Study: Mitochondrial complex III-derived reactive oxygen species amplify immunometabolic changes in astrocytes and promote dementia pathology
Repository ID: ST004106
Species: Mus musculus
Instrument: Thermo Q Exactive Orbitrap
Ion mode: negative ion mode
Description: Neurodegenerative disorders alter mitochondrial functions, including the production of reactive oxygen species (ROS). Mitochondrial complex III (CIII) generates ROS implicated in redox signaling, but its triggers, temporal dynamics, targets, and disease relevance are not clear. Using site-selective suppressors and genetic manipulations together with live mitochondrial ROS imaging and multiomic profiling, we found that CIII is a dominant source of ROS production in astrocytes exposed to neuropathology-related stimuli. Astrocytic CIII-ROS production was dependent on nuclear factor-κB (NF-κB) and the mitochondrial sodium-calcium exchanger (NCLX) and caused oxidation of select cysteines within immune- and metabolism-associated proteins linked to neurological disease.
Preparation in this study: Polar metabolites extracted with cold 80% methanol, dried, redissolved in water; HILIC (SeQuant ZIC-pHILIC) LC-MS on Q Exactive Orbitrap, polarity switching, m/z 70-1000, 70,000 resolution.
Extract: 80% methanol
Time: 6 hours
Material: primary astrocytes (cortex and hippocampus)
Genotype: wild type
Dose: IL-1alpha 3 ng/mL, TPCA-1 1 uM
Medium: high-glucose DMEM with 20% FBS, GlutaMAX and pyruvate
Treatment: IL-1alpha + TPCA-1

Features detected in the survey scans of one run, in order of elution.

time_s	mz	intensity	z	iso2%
22	142.025	2.7e4	-	-
24	128.038	4.7e4	-	-
30	106.041	2.3e5	-	-
31	112.015	1.2e5	-	-
35	142.025	2.6e4	-	-
38	147.030	8.4e4	-	-
42	142.025	2.7e4	-	-
44	122.025	3.9e5	-	-
53	147.030	7.7e4	-	-
61	147.030	7.6e4	-	-
63	121.041	3.4e4	-	-
66	112.015	9.4e4	-	-
79	121.041	3.2e4	-	-
81	112.015	1.0e5	-	-
85	121.041	3.0e4	-	-
96	121.041	3.0e4	-	-
101	819.517	4.3e4	-	-
102	817.502	8.0e4	1	-
102	843.516	6.4e4	1	-
102	845.532	5.2e4	-	-
102	841.502	4.5e4	1	-
102	795.517	3.7e4	-	-
102	867.519	3.3e4	-	-
102	869.532	3.1e4	-	-
102	821.531	2.8e4	-	-
104	305.179	1.4e5	1	-
104	489.277	6.9e4	1	-
104	114.936	6.1e4	-	-
104	485.068	4.7e4	-	-
104	589.414	3.6e4	-	-
104	675.520	2.9e4	-	-
104	596.525	2.8e4	-	-
104	605.409	2.8e4	-	-
104	691.398	2.8e4	-	-
105	788.519	1.7e5	1	-
105	892.607	1.4e5	1	-
105	655.421	1.2e5	1	-
105	433.140	7.0e4	1	-
105	701.535	6.8e4	-	-
105	870.580	5.6e4	1	-
